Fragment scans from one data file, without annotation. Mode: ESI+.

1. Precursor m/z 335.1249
65.0375 6
85.0749 8
90.9727 3
91.0562 15
104.9908 9
151.1452 8
203.9766 4
226.8920 6
228.9101 23
243.2545 6
289.1289 15
303.2395 6
317.2095 2
335.1248 100

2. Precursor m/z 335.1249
69.0319 22
69.0502 3
81.0684 19
93.0342 7
171.0065 21
171.0327 2
175.0587 7
226.8919 16
258.9848 12
259.9958 12
266.8629 20
303.0189 7
303.1423 4
335.1216 100

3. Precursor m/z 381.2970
121.1021 14
128.9852 14
168.0115 32
195.1219 17
229.1538 22
237.0314 27
272.7845 2
275.1214 27
295.0661 19
295.9288 42
312.8487 23
335.1078 20
349.1865 11
381.3005 100

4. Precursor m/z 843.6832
100.1127 2
158.9616 3
248.9473 2
277.2098 5
293.2115 2
461.8170 2
527.4834 2
572.8323 1
661.8528 1
713.8316 4
739.7491 1
825.0511 2
842.1193 1
843.6833 100

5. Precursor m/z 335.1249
58.9603 12
64.9777 8
90.9745 13
91.0527 11
177.8646 11
180.9267 3
184.8858 12
202.8920 9
203.0353 16
205.1203 2
243.1392 14
258.9917 20
303.1930 10
335.1235 100

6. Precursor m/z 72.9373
41.0383 12
42.0344 36
43.0174 11
44.0479 9
44.9961 3
45.0161 9
45.0336 68
55.0541 17
55.9350 100
58.0218 13
72.9368 60

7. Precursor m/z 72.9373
42.0350 1
43.0177 11
44.0125 1
44.0487 11
45.0338 38
45.1135 2
45.2017 2
46.2245 1
55.9349 57
56.0507 3
57.4157 1
72.9371 100

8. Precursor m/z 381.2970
69.0681 6
145.1222 3
154.0552 13
171.0564 8
175.1468 9
219.2048 4
313.1902 5
313.2061 2
336.0938 3
349.1945 18
349.2321 19
362.2468 5
364.3484 3
381.2965 100

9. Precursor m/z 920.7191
80.9526 5
90.9771 5
158.9587 2
226.9491 1
309.2334 1
320.2222 1
466.8831 1
585.8452 1
672.8160 1
683.6746 1
712.8204 1
864.8375 1
920.7158 100

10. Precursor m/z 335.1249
45.0339 26
45.0589 1
89.0588 1
90.9857 2
193.1478 4
199.0572 16
267.0143 3
303.1308 13
303.1844 4
303.2341 7
335.1257 100

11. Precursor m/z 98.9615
62.9612 22
70.9389 6
71.0479 16
80.9728 100
83.0590 19

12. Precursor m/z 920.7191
158.9624 4
200.9489 2
226.9440 2
357.1461 1
360.3248 4
529.1451 2
666.0203 2
752.9363 2
840.6210 2
904.6964 1
905.8286 1
910.9690 1
916.5271 2
920.7192 100

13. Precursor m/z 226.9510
90.9770 100
137.0084 11
151.0747 7
167.0188 12
170.8651 4

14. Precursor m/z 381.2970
84.9599 20
90.9776 4
174.8924 4
198.1165 8
212.9845 9
233.1467 12
244.8608 6
279.1744 8
307.2229 19
317.1625 11
337.2615 5
338.1275 4
364.3560 11
381.2958 100

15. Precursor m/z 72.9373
41.0387 24
42.0331 24
43.0175 21
43.0549 31
44.0496 100
45.0342 70
45.0517 28
45.1053 2
55.9345 59
56.0483 3
58.0418 5
59.0690 5
72.9368 56

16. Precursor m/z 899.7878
91.0534 4
95.0854 5
245.2263 5
263.2345 14
540.8813 4
599.4993 30
600.5042 100
601.5135 43
602.5235 87
603.5203 6
604.5350 14
882.7631 38
883.7709 12
899.7851 100

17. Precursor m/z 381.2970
64.9759 12
69.0682 13
73.0379 21
90.9759 16
126.0527 12
147.0786 20
313.9865 14
335.1361 7
349.2652 8
364.3611 8
381.2976 100

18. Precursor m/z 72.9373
42.0343 64
43.0177 15
44.0129 4
44.0500 100
45.0346 78
55.9346 71
56.0467 6
57.3132 7
70.0640 15
72.9365 67

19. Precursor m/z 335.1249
69.0686 17
77.0168 10
84.9573 24
159.1172 15
226.8891 8
227.9049 7
228.9108 12
242.2666 6
247.1337 5
261.1368 8
273.0209 7
288.9950 4
307.0554 24
335.1218 100

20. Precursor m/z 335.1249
45.0323 13
89.0603 18
139.0762 18
149.0195 7
177.8667 4
201.1514 3
208.0883 19
221.1455 3
226.1248 16
228.9027 12
279.0651 5
303.1428 10
307.1402 12
335.1224 100

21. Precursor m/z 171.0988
53.9460 37
56.9634 27
64.9775 7
67.9356 96
67.9684 4
86.0586 5
94.9742 78
95.0836 100
96.9388 41
96.9623 5
97.9400 16
98.9461 15
117.0511 58
125.0980 54

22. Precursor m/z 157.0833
42.0335 33
45.0433 30
50.9527 22
51.9406 33
52.9484 38
67.9344 17
67.9582 12
68.9409 17
69.0169 34
83.9288 56
84.9354 25
94.9429 51
96.9383 100
157.0809 14

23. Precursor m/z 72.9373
40.5476 13
43.0174 12
44.0498 90
45.0334 40
45.0529 32
55.9340 99
56.0495 25
56.1658 2
57.0568 5
58.0636 2
72.9367 100

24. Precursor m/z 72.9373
42.0344 15
43.0182 13
43.0544 14
44.0130 14
44.0498 100
44.2066 4
45.0337 62
45.0523 20
55.0548 8
55.9345 54
56.0496 15
72.9365 20

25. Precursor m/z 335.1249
95.9630 18
166.8784 1
179.0702 10
224.9551 11
228.9055 10
255.2209 11
277.1737 3
335.1270 100

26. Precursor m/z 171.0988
53.9472 51
57.9342 27
58.9428 100
69.9411 67
83.0476 94
83.0850 50
86.9457 89
93.9732 100
94.9726 15
98.9316 23
111.0405 16
127.0511 27
138.9666 76
156.0886 27

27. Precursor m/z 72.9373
41.0386 71
43.0002 18
43.0176 13
44.0127 5
44.0496 7
45.0313 5
55.0535 18
55.9337 41
72.9368 100

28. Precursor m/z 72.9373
41.0388 21
41.3858 5
42.0342 47
43.0184 26
43.3352 6
44.0126 9
44.0502 94
44.2366 2
45.0153 17
45.0342 44
55.9341 47
56.9359 14
57.0583 24
72.9371 100

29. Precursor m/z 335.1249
64.9773 12
81.0115 5
92.9818 47
94.0191 24
103.0346 23
166.1220 23
182.8913 11
196.8774 9
198.9727 26
257.9957 13
289.1394 11
303.1517 6
303.2273 9
335.1227 100

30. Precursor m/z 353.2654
64.9767 31
71.0833 61
72.0809 42
80.9478 26
90.9589 18
90.9763 100
136.1058 22
148.9341 34
158.9597 25
205.1293 17
255.2378 25
308.2623 38
321.1630 27
324.0986 32

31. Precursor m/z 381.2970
61.0397 100
95.0816 38
173.0958 83
181.0790 52
185.9423 55
191.1025 91
193.0800 8
291.7844 21
321.0610 16
322.3072 28
323.1216 21
337.2854 63
338.2461 6
349.1898 65

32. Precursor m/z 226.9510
55.0541 11
84.0865 6
85.0255 5
90.9757 100
104.9813 3
113.0590 6
145.0706 3
151.0094 5
166.9612 3
167.0159 5
197.0259 11

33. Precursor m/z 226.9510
51.9392 5
57.0692 3
59.0480 5
80.0461 2
90.9765 100
97.1004 3
131.0828 3
167.0178 24
170.8642 5
197.0296 10
209.1644 3

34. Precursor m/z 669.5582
89.0584 8
90.9747 1
167.9766 2
175.0771 2
301.2126 14
319.1145 2
353.2269 2
402.2163 1
466.2268 2
482.9767 4
585.3068 1
605.8462 4
634.4993 2
669.5553 100

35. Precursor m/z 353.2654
44.0484 41
64.9771 35
73.0376 44
80.9462 5
90.9759 11
127.9582 21
169.8654 31
233.0630 32
259.1633 11
278.0190 7
309.2715 4
321.2098 13
321.2418 5
353.2659 100

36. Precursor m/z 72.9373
41.0377 5
42.0328 5
42.9989 7
43.0150 2
44.0131 2
44.0501 53
45.0335 35
45.0517 15
55.0535 5
55.9352 84
56.0497 15
72.9367 100

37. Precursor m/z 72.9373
41.0386 16
42.0341 49
43.0000 20
43.0175 10
44.0499 66
45.0153 10
45.0341 45
45.0485 9
55.0538 8
55.9346 80
56.0500 20
70.0644 12
71.0678 7
72.9371 100

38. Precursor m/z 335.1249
87.9804 12
165.8756 9
217.0739 2
227.1378 1
228.8741 15
228.9131 3
247.1982 14
275.1593 20
304.0453 15
335.1247 100

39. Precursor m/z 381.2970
85.0979 7
88.9784 12
146.9146 16
146.9417 1
181.0819 6
223.0890 4
244.9754 17
300.1523 2
321.7958 11
327.8680 23
332.7175 4
340.1944 11
381.3006 100

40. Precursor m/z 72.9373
41.0393 5
42.0334 10
43.0179 10
44.0122 8
44.0504 86
45.0336 31
55.9349 70
56.0497 23
56.0723 2
57.0566 3
71.0684 4
72.9371 100

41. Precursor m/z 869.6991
156.9830 2
226.9519 4
241.1903 2
456.8547 1
513.3054 2
679.1709 1
733.8120 1
869.7010 100

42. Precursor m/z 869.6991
107.0859 2
138.1343 3
598.8391 1
620.9009 2
664.8096 1
814.3474 1
827.9999 1
869.6957 100

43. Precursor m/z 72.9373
41.0403 5
42.0337 20
43.0176 30
44.0125 3
44.0501 100
45.0343 30
45.0531 12
46.0663 17
55.9338 41
70.2006 15
72.9373 95

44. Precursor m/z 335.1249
98.0602 7
118.9920 16
163.9073 11
179.1023 13
183.0112 9
207.0927 9
223.1256 6
256.8669 5
258.9918 10
277.1328 12
288.9973 12
297.0873 11
303.2147 16
335.1235 100

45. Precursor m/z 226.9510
55.0544 8
57.0345 11
67.0518 3
67.9343 5
69.0685 5
90.9766 100
107.0502 7
166.9095 8
167.0163 14
170.8695 3
171.1206 4

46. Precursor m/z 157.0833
44.0132 48
51.9384 17
52.9476 60
68.9440 33
96.9363 100
102.0901 21
127.9693 14

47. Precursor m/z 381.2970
57.0685 5
64.9750 4
121.1003 29
125.1299 9
134.0196 9
159.0750 24
159.1193 1
194.9307 1
201.1258 13
249.1489 19
261.0362 7
313.1780 5
338.2410 7
381.2952 100

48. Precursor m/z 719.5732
73.0272 3
89.0563 3
109.1013 6
226.9496 12
255.1880 2
301.1808 4
333.2025 3
351.1994 3
351.2247 18
441.3013 2
497.1404 3
584.2281 2
650.9292 3
719.5710 100

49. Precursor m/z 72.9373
41.0391 15
42.0338 7
43.9895 10
44.0499 96
44.1906 3
44.8127 13
45.0152 9
45.0331 58
45.0523 12
55.9342 54
58.0416 6
72.9371 100

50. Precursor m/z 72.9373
41.0380 14
42.0335 5
42.9995 6
43.0181 36
44.0499 44
45.0134 11
45.0341 83
45.0532 17
45.3358 5
55.0549 15
55.9345 95
56.0693 3
57.0562 26
72.9372 100

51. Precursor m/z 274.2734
57.0686 3
85.1002 7
88.0766 12
106.0847 7
128.9468 2
139.0751 3
165.8737 3
168.8690 14
169.0842 2
210.0122 2
243.1863 3
256.1730 2
256.2609 21
274.2725 100

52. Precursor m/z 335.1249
46.0653 55
134.1020 8
149.0194 6
209.0800 23
216.1269 10
256.8620 5
270.0597 22
270.0928 4
272.0077 8
274.1789 28
279.0538 18
317.1198 23
333.1502 9
335.1245 100

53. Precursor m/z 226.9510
79.9451 4
83.0844 3
90.9756 100
100.1135 2
120.0816 9
125.0948 5
139.8647 9
167.0195 26
197.0279 19
198.1288 3

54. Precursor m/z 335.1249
90.9759 34
91.0187 1
91.0534 19
91.0786 1
120.0754 13
193.1925 17
215.8966 4
228.9704 2
229.2086 2
277.1671 6
305.0418 2
335.1199 100

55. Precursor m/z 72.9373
42.0346 24
44.0502 47
45.0340 42
55.9340 88
55.9620 2
57.0570 8
72.9368 100

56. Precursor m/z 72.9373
41.0380 10
43.0184 32
43.0385 2
43.2296 3
44.0124 10
44.0505 60
44.0768 2
45.0337 15
45.0533 11
55.9344 60
67.2567 2
72.9370 100

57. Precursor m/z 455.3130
90.9737 8
113.0015 9
242.2492 7
251.0264 8
255.0207 7
259.2406 1
277.8055 7
319.7898 2
320.0700 2
329.1685 3
380.7784 2
381.7845 3
440.1623 11
455.3110 100

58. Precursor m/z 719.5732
57.0708 3
149.1305 1
165.0125 5
269.2411 5
269.2816 1
296.2314 1
301.1759 1
312.0960 1
351.2277 11
361.3196 1
401.2157 4
518.4704 2
670.9580 1
719.5720 100

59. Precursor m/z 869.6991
64.9772 1
113.0987 1
268.1971 2
452.2150 1
472.9014 1
481.4636 2
514.8818 1
540.8768 1
739.2323 1
752.5383 3
802.5518 1
829.0076 1
844.5020 2
869.6971 100

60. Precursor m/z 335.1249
86.0955 6
214.8720 4
218.0847 14
221.1098 8
246.8801 5
289.0039 8
289.0442 1
289.2600 1
305.0276 2
335.1244 100

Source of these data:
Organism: Homo sapiens
Mass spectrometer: 6545 Q-TOF LC/MS
Title: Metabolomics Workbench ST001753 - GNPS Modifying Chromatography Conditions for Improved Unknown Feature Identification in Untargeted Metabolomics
